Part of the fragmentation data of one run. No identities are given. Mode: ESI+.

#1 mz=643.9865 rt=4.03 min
492.892, 100
602.022, 83
491.028, 81
641.740, 77
535.335, 72
501.363, 70
586.056, 70
641.512, 68
331.172, 66
373.228, 66
598.822, 66
421.257, 64
497.127, 64
282.987, 60
551.205, 60
335.066, 57
168.133, 55
280.067, 55
511.306, 55
577.664, 55
582.960, 55
177.007, 53
358.966, 53
484.257, 53
525.662, 53
617.046, 53
424.978, 51
493.086, 51

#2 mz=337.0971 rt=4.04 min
317.146, 100
315.950, 92
271.118, 84
98.028, 79
128.097, 79
292.892, 76
258.272, 71
135.014, 68
134.104, 63
315.216, 63
259.133, 61
84.962, 58
96.065, 58
151.042, 58
163.071, 58
250.935, 58
313.204, 58
213.952, 53
320.325, 53
159.116, 50
216.930, 47
102.974, 45

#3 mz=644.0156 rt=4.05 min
644.009, 100
178.044, 14
223.943, 10
588.612, 10
622.012, 10
319.199, 10
604.029, 10
262.041, 9
358.177, 9
486.703, 9
614.596, 9
529.884, 9
542.257, 8
525.026, 8
355.739, 8
468.181, 8
518.619, 8
582.284, 8
532.507, 7
269.178, 7
437.060, 7
547.995, 7
559.041, 7
589.516, 7
602.017, 7
259.131, 7
550.929, 7
568.151, 7

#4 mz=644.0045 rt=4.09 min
644.013, 100
641.002, 15
602.024, 10
587.705, 9
613.019, 9
302.107, 8
374.009, 7
414.456, 7
580.481, 7
408.870, 7
522.676, 7
169.001, 7
387.259, 7
360.952, 6
215.023, 6
389.997, 6
538.971, 6
564.158, 6
328.910, 6
520.986, 6
562.499, 6
405.013, 5
606.678, 5
118.001, 5
119.089, 5
157.050, 5
246.989, 5
514.934, 5

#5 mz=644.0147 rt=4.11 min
644.008, 100
641.003, 12
642.001, 10
416.135, 7
641.853, 7
377.765, 6
469.388, 6
577.729, 6
602.008, 6
641.367, 6
115.962, 5
510.037, 5
575.557, 5
597.059, 5
160.921, 5
386.784, 5
553.717, 5
309.064, 4
598.975, 4
329.171, 4
434.346, 4
535.115, 4
590.484, 4
454.188, 4
517.110, 4
542.023, 4
604.686, 4
609.489, 4

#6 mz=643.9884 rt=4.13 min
640.997, 100
602.017, 94
411.226, 59
499.956, 44
470.998, 42
564.003, 41
641.490, 41
207.770, 40
325.865, 38
340.002, 38
548.514, 37
602.930, 37
212.956, 36
485.042, 36
297.051, 35
330.984, 35
546.602, 35
581.995, 35
249.076, 33
490.952, 33
337.208, 32
545.056, 32
432.323, 31
498.965, 31
600.996, 31
189.164, 29
392.214, 29
494.974, 29

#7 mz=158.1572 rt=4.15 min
158.159, 100
102.096, 18
125.008, 13
125.984, 11
137.139, 9
151.986, 9
102.976, 8
113.971, 8
97.004, 8
106.985, 8
117.948, 6
120.947, 6
76.935, 5
111.048, 5

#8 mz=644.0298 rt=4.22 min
466.434, 100
622.037, 95
621.972, 86
403.002, 73
527.699, 70
571.358, 68
393.001, 64
455.520, 64
267.934, 61
286.987, 61
363.249, 61
548.775, 61
430.832, 59
537.522, 59
538.025, 59
323.860, 57
495.186, 57
415.015, 55
558.024, 55
561.956, 55
334.363, 52
388.041, 52
472.926, 52
491.173, 52
156.929, 50
198.974, 50
321.053, 50
502.002, 50

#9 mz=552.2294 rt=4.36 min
529.217, 100
431.247, 37
413.233, 36
511.207, 30
530.236, 25
395.221, 21
414.249, 18
512.206, 14
385.064, 12
519.139, 12
435.007, 11
216.990, 11
172.948, 10
395.175, 10
247.118, 10
309.121, 10
314.151, 10
415.111, 10
245.155, 10
251.070, 10
449.253, 9
531.215, 9
237.086, 9
416.310, 9
420.113, 9
244.208, 9
500.491, 9
377.193, 8

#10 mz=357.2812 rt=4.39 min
357.283, 100
161.135, 36
321.270, 16
81.074, 15
95.091, 12
162.140, 11
181.128, 11
154.033, 10
286.110, 10
136.929, 9
247.169, 9
275.196, 9
84.088, 9
207.134, 9
133.102, 8
135.139, 8
149.135, 8
355.282, 8
178.034, 8
213.165, 8
173.137, 8
221.155, 7
247.134, 7
351.100, 7
160.128, 7
289.208, 7
86.103, 6
190.123, 6

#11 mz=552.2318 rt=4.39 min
529.215, 100
511.201, 30
395.224, 28
493.197, 28
530.212, 28
413.235, 23
414.238, 22
431.256, 21
512.209, 13
531.209, 12
163.146, 11
431.136, 8
267.089, 7
512.653, 7
367.070, 7
512.165, 6
271.091, 6
454.301, 6
349.800, 6
499.138, 6
502.534, 6
303.187, 6
331.165, 6
398.022, 6
449.256, 6
266.124, 6
424.861, 6
175.127, 5

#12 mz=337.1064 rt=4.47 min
337.105, 100
331.222, 15
163.073, 12
306.113, 10
152.989, 9
297.159, 9
127.066, 9
138.033, 9
297.137, 7
145.108, 7
214.920, 7
145.128, 7
216.967, 7
328.973, 7
126.067, 6
306.235, 6
91.061, 6
209.969, 6
141.018, 6
213.169, 6
313.193, 6
215.104, 5
272.768, 5
209.086, 5
240.109, 5
289.143, 5
294.987, 5
335.220, 5

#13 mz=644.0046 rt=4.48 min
644.011, 100
375.195, 12
602.020, 9
110.076, 9
167.128, 8
438.505, 8
626.359, 7
383.344, 7
188.965, 7
468.046, 7
478.553, 7
483.031, 7
320.215, 7
383.016, 6
530.178, 6
525.256, 6
184.059, 6
335.900, 6
622.028, 6
142.937, 5
243.030, 5
243.089, 5
423.996, 5
463.297, 5
516.489, 5
461.898, 5
521.187, 5
185.134, 5

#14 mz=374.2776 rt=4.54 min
355.264, 100
356.266, 31
239.181, 9
213.165, 8
374.278, 8
199.150, 7
159.121, 7
145.105, 6
245.154, 6
254.205, 5
227.183, 5
147.120, 4
171.119, 4
337.253, 4

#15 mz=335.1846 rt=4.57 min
107.092, 100
95.091, 87
99.098, 85
269.983, 85
280.942, 80
332.893, 80
319.110, 74
255.045, 69
141.033, 67
309.923, 67
125.023, 64
225.077, 59
250.952, 56
323.755, 56
190.005, 54
263.089, 51
291.231, 49
331.174, 49
137.028, 46
154.944, 46
227.140, 44
288.067, 44
295.187, 44
283.088, 41
296.191, 41
313.212, 41

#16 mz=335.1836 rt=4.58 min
335.184, 100
188.077, 14
221.113, 12
304.016, 10
150.064, 10
211.021, 9
293.177, 9
298.934, 9
331.205, 9
333.179, 9
305.216, 8
191.962, 8
331.224, 8
157.022, 7
294.882, 7
201.045, 7
226.095, 7
234.072, 7
288.896, 7
299.160, 7
207.984, 6
278.880, 6

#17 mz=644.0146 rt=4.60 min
644.011, 100
118.002, 21
537.062, 20
450.022, 12
622.031, 11
94.071, 10
308.339, 10
367.725, 10
162.013, 10
521.734, 10
365.850, 9
455.978, 9
199.168, 9
560.160, 9
601.970, 9
440.827, 8
143.002, 8
245.029, 8
511.093, 8
141.020, 8
182.997, 8
387.248, 8
449.180, 8
493.213, 8
598.892, 8
622.003, 8
244.920, 7
403.977, 7

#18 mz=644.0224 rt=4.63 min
542.007, 100
529.239, 94
537.329, 82
601.138, 71
118.002, 63
242.003, 63
477.067, 61
508.609, 59
548.752, 59
642.388, 57
574.900, 55
630.635, 55
269.991, 53
235.072, 51
446.145, 51
480.475, 49
526.996, 49
569.121, 49
625.118, 49
640.997, 49
402.207, 47
116.999, 45
202.976, 45
215.931, 45
272.837, 45
274.938, 45
382.046, 45
517.618, 45

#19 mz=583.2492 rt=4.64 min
297.125, 100
257.215, 51
311.145, 49
431.984, 41
209.106, 38
435.053, 36
298.125, 36
575.290, 36
198.941, 33
541.672, 33
580.729, 33
155.018, 32
511.247, 32
554.797, 32
208.021, 31
397.346, 31
530.509, 31
436.189, 30
450.389, 30
97.069, 28
292.016, 28
576.910, 28
172.026, 27
468.997, 27
552.101, 27
234.835, 26
536.242, 26
494.582, 25

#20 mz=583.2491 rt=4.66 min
583.256, 100
297.122, 31
298.122, 21
429.457, 9
404.987, 9
571.495, 9
489.249, 8
295.067, 8
320.120, 8
549.119, 8
498.898, 7
223.095, 7
271.918, 7
359.358, 7
508.012, 7
465.239, 6
258.119, 6
524.252, 6
238.115, 6
257.136, 6
541.518, 6
215.032, 6
381.082, 6
399.166, 6
419.211, 6
529.227, 6
194.094, 5
276.115, 5

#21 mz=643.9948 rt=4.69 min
494.017, 100
306.992, 97
602.010, 97
255.116, 94
332.232, 94
618.752, 94
230.082, 91
447.119, 91
536.385, 91
397.113, 86
596.105, 86
640.991, 86
232.950, 80
488.783, 80
582.021, 80
135.008, 77
343.880, 77
411.143, 77
534.152, 77
601.161, 74
603.001, 74
640.003, 74
247.085, 71
521.008, 71
210.975, 69
272.065, 69
585.470, 69
642.134, 69

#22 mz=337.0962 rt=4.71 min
331.211, 100
260.939, 95
318.973, 89
203.800, 78
247.031, 76
112.929, 73
223.043, 73
102.090, 68
312.907, 68
207.119, 62
294.971, 62
175.013, 59
333.356, 59
260.066, 54
333.218, 51
230.930, 49
268.888, 49
284.131, 49
222.043, 43

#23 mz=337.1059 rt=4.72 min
337.108, 100
319.219, 18
285.106, 12
316.701, 12
248.052, 10
284.143, 9
239.238, 8
264.019, 8
135.013, 8
241.071, 8
250.946, 8
310.937, 8
325.080, 7
311.930, 7
313.217, 7
203.951, 7
321.218, 6
335.161, 6
335.224, 6
294.915, 6
331.207, 6
250.889, 5
317.355, 5
329.956, 5

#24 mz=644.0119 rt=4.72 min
644.007, 100
448.092, 11
428.019, 10
502.131, 8
481.038, 7
137.988, 7
598.986, 7
602.033, 7
518.012, 6
157.923, 6
337.043, 6
577.034, 6
516.333, 6
253.011, 5
271.129, 5
512.918, 5
581.204, 5
270.223, 5
513.031, 5
548.077, 5
129.109, 5
131.048, 5
204.974, 5
575.068, 5
99.987, 5
257.987, 5
337.207, 5
416.922, 5

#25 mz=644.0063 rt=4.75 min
640.994, 100
368.204, 73
479.020, 56
434.020, 53
616.037, 51
381.113, 49
99.992, 46
272.023, 44
553.627, 43
602.032, 43
118.002, 41
417.152, 41
428.038, 41
215.029, 40
464.335, 40
482.744, 40
338.987, 39
346.034, 39
383.172, 37
459.159, 37
517.470, 37
576.944, 37
183.011, 36
537.166, 36
230.100, 34
363.762, 33
206.892, 31
379.241, 31

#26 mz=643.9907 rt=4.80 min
288.011, 100
453.195, 85
443.152, 67
129.104, 65
460.901, 63
602.019, 63
622.050, 61
443.827, 59
448.466, 59
334.900, 54
394.764, 54
197.019, 52
230.132, 52
535.162, 52
588.446, 52
634.698, 52
460.966, 50
246.894, 48
330.837, 48
364.280, 48
177.017, 46
573.287, 46
640.302, 46
490.572, 43
521.979, 43
498.799, 41
534.074, 41
559.240, 41

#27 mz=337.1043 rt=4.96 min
337.108, 100
178.025, 15
331.227, 12
216.075, 10
258.156, 9
247.118, 8
303.182, 8
254.938, 7
284.071, 7
149.134, 7
240.879, 7
285.068, 7
325.117, 7
335.216, 7
160.094, 6
335.193, 6
80.951, 6
275.919, 6
292.010, 6
293.130, 6
328.016, 6
226.888, 5

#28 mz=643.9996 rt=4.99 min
644.009, 100
337.106, 20
140.071, 17
99.991, 13
426.765, 12
324.038, 11
521.573, 11
579.144, 11
134.933, 11
210.906, 11
208.945, 10
217.010, 10
467.723, 10
392.944, 9
439.260, 9
76.045, 9
226.024, 9
338.206, 9
455.155, 9
603.033, 9
319.012, 8
397.032, 8
535.026, 8
332.777, 8
340.875, 8
534.003, 8
580.000, 8
617.964, 8

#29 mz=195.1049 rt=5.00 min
167.074, 100
135.052, 39
195.102, 31
170.979, 15
97.996, 13
159.020, 13
171.007, 12
135.010, 12
154.094, 10
111.941, 10
136.051, 9
161.135, 9
155.147, 8
167.119, 8
177.031, 8
95.055, 8
137.977, 8
153.113, 8
170.944, 8
105.038, 7
168.079, 7

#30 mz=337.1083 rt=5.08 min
331.215, 100
152.118, 40
318.659, 40
255.102, 39
293.097, 39
314.211, 39
89.052, 34
316.000, 31
319.161, 30
233.919, 29
319.196, 29
332.218, 29
84.952, 28
189.013, 28
262.189, 28
317.152, 28
293.128, 27
251.962, 25
119.088, 24
271.980, 24
174.938, 22
143.072, 20
158.999, 20
215.089, 20
287.805, 20
295.912, 20
328.003, 20

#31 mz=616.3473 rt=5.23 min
245.937, 100
393.971, 80
267.942, 61
540.010, 58
212.921, 58
286.072, 56
331.954, 53
244.928, 52
311.949, 47
274.938, 43
248.917, 42
475.990, 42
266.932, 41
477.990, 38
210.922, 38
558.026, 37
351.961, 34
288.936, 33
413.972, 33
204.975, 32
616.351, 32
125.995, 30
285.955, 30
243.939, 29
247.936, 29
333.958, 28
287.949, 27
289.945, 26

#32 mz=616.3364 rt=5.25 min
247.934, 100
540.007, 88
558.011, 81
477.987, 80
287.952, 77
289.943, 70
274.932, 53
245.937, 50
475.994, 47
246.926, 45
393.972, 44
413.976, 44
243.944, 43
285.950, 42
210.917, 42
244.926, 41
267.942, 41
229.922, 39
185.949, 38
269.938, 38
351.957, 38
391.979, 35
265.941, 32
329.966, 32
349.967, 31
212.919, 31
288.937, 30
248.926, 29

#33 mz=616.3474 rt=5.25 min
540.007, 100
245.941, 77
286.072, 71
247.937, 60
289.946, 48
477.985, 44
413.976, 40
475.990, 40
411.985, 39
393.968, 38
455.987, 38
246.920, 36
351.965, 35
331.957, 34
243.943, 32
558.020, 32
227.929, 31
204.977, 29
287.947, 28
329.962, 28
228.909, 27
616.354, 27
232.927, 26
244.925, 25
229.924, 23
308.941, 23
274.939, 20
291.945, 19

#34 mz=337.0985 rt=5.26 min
337.103, 100
297.966, 13
291.224, 12
257.129, 10
154.944, 9
284.052, 9
314.981, 9
168.951, 8
208.998, 8
332.229, 8
268.896, 7
332.131, 7
136.933, 7
184.943, 7
334.390, 7
313.356, 7
335.005, 6
137.135, 6
331.218, 6
236.134, 6
158.931, 5
289.011, 5
295.210, 5
240.060, 4

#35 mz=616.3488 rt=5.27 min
287.945, 100
243.942, 90
540.011, 86
393.976, 78
286.070, 69
475.996, 69
558.017, 51
289.945, 50
246.926, 50
212.915, 49
247.936, 45
254.930, 45
267.939, 44
271.930, 44
331.965, 43
477.985, 42
415.977, 41
245.938, 38
290.923, 38
353.958, 38
244.927, 36
264.939, 35
268.921, 35
309.954, 33
313.270, 32
265.952, 32
371.959, 32
229.924, 29

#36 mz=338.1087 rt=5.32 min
272.842, 100
123.094, 79
338.112, 75
253.973, 69
242.927, 67
329.154, 62
252.983, 60
111.025, 58
133.085, 56
207.034, 56
221.021, 54
272.217, 52
123.122, 50
209.025, 50
230.127, 48
283.151, 48
207.007, 46
279.024, 46
178.894, 44
313.205, 44
135.089, 40
184.876, 40
189.171, 38
253.091, 38
331.227, 38
99.996, 35
301.895, 35
294.005, 33

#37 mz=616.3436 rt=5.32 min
245.939, 100
331.954, 63
393.970, 61
247.934, 48
477.988, 46
289.945, 41
540.015, 38
212.920, 37
246.925, 35
455.988, 35
475.996, 35
558.010, 32
286.077, 31
287.949, 31
229.922, 30
411.987, 28
210.923, 28
391.975, 28
204.974, 26
267.948, 25
413.976, 25
206.974, 24
329.955, 24
290.002, 20
311.950, 20
248.916, 20
265.946, 19
241.948, 19

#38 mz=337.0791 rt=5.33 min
265.131, 100
247.117, 49
190.906, 40
246.949, 37
293.126, 37
335.212, 37
324.198, 35
331.138, 33
258.101, 32
265.042, 31
177.006, 30
208.092, 30
211.102, 30
270.026, 28
305.093, 28
235.913, 27
270.952, 27
314.046, 27
229.106, 26
318.301, 26
334.232, 26
288.149, 25
217.044, 23
315.173, 23
334.209, 20

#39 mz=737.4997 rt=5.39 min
737.505, 100
693.058, 11
184.074, 10
367.200, 8
671.085, 8
482.140, 7
212.899, 6
648.911, 6
290.029, 6
642.903, 6
688.998, 6
159.031, 6
126.063, 6
473.030, 6
462.813, 5
273.118, 5
458.919, 5
597.135, 5
187.051, 5
595.305, 5
606.359, 5
671.934, 5
689.885, 5
733.574, 5
504.279, 5
645.276, 5
345.184, 4
403.015, 4

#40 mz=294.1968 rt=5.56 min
294.197, 100
203.114, 71
112.032, 36
223.050, 22
275.156, 21
131.006, 17
149.017, 14
167.027, 13
183.175, 10
85.107, 8
95.092, 8
121.037, 8
93.027, 7
204.118, 6
81.073, 4
85.034, 4
112.997, 3
109.101, 3
276.156, 3
279.147, 3
93.012, 3
224.055, 3

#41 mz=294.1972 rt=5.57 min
203.115, 100
294.197, 64
112.033, 36
275.157, 19
223.051, 17
131.008, 12
121.036, 12
149.020, 11
212.115, 9
183.182, 7
249.190, 7
167.026, 7

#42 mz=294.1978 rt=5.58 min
203.115, 100
294.202, 58
112.032, 16
131.003, 16
257.141, 15
275.159, 15
121.034, 14
137.061, 14
149.016, 14
223.048, 13
229.116, 12
135.120, 10
229.088, 10
147.087, 10
93.026, 9
218.094, 9
105.072, 9
119.023, 9
189.074, 8
271.189, 8
91.058, 8
236.168, 8
174.151, 7
254.984, 7
194.950, 7
162.118, 7
271.154, 7
153.009, 6

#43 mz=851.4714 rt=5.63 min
851.472, 100
778.455, 45
778.950, 33
706.928, 22
404.087, 22
308.232, 20
444.293, 20
242.167, 16
212.071, 16
411.472, 16
714.837, 15
811.030, 15
234.962, 15
684.597, 14
86.103, 14
375.304, 14
725.097, 14
781.031, 14
806.936, 14
237.142, 13
531.139, 13
754.926, 13
136.040, 13
529.168, 13
298.057, 12
339.228, 12
453.094, 12
137.130, 12

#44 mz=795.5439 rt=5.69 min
795.547, 100
538.547, 3
538.502, 3
136.970, 3
554.587, 3
184.075, 3
296.224, 3
443.988, 3
86.101, 2
120.088, 2
118.999, 2
158.141, 2
695.024, 2
168.085, 2
201.888, 2
594.807, 2
793.279, 2
332.215, 2
509.753, 2
759.189, 2
792.350, 2
701.853, 2
702.052, 2
793.125, 2
129.048, 2
311.223, 2
350.394, 2
651.255, 2

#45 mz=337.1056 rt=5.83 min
337.106, 100
331.216, 29
184.077, 15
314.707, 10
241.069, 9
335.220, 8
275.996, 8
309.887, 8
314.282, 7
312.964, 7
83.093, 7
194.017, 7
216.976, 7
82.953, 6
86.996, 6
93.072, 6
274.930, 6
314.209, 5
329.959, 5

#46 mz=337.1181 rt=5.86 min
135.888, 100
298.154, 97
313.210, 88
238.120, 82
299.303, 82
253.092, 79
264.936, 70
293.253, 70
325.843, 70
327.244, 70
332.223, 70
335.016, 64
320.906, 58
331.225, 58
335.153, 58
265.123, 55
207.044, 52
248.147, 48
281.944, 48

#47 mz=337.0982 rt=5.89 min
337.102, 100
335.217, 12
331.217, 11
335.151, 9
293.100, 8
190.965, 7
317.131, 7
188.060, 7
266.924, 7
149.028, 6
177.115, 6
274.099, 6
239.010, 4

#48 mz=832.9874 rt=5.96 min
204.090, 100
138.061, 48
664.626, 39
682.632, 39
186.083, 24
683.651, 24
282.286, 23
230.124, 22
366.140, 22
265.275, 20
666.651, 17
175.136, 16
264.272, 15
300.281, 13
117.092, 13
144.070, 13
422.100, 13
187.078, 12
684.638, 12
255.020, 11
351.272, 11
415.142, 11
428.823, 11
101.065, 11
300.088, 10
646.598, 10
168.068, 10
455.257, 10

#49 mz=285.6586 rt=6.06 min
184.072, 100
192.962, 62
181.026, 52
185.087, 50
131.091, 49
228.981, 49
104.112, 46
149.016, 43
180.956, 43
109.104, 39
258.047, 39
246.988, 36
148.040, 35
247.120, 32
240.106, 31
275.151, 31
86.101, 30
224.103, 30
158.043, 29
198.967, 29
154.024, 27
225.073, 27
181.959, 26
199.984, 25
112.993, 24
172.953, 24
275.033, 24
132.998, 22

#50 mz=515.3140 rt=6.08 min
459.250, 100
515.314, 97
104.111, 68
313.274, 21
460.252, 17
478.328, 14
146.987, 12
216.981, 10
86.103, 9
125.004, 7
314.281, 5
479.330, 5
105.115, 4

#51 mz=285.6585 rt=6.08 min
184.075, 100
180.959, 26
104.112, 25
198.976, 25
277.154, 24
118.928, 23
244.031, 23
277.237, 22
240.104, 21
229.936, 18
246.989, 17
279.744, 14
167.040, 14
216.983, 14
136.929, 13
276.742, 13
276.848, 13
257.136, 12
104.096, 11
267.866, 11
190.963, 11
258.919, 10
263.083, 9
275.344, 9
283.195, 9
97.106, 9
97.068, 9
99.085, 9

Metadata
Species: Homo sapiens
Acquired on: impact
Preparation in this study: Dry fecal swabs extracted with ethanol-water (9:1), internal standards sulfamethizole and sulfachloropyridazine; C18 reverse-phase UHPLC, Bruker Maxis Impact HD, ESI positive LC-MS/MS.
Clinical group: healthy
Extract: ethanol-water (9:1)
Material: feces
Time: day 18
Method: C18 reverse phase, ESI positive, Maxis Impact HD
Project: Malawi Legume Study
Keywords: Stool, metabolomics
Accession: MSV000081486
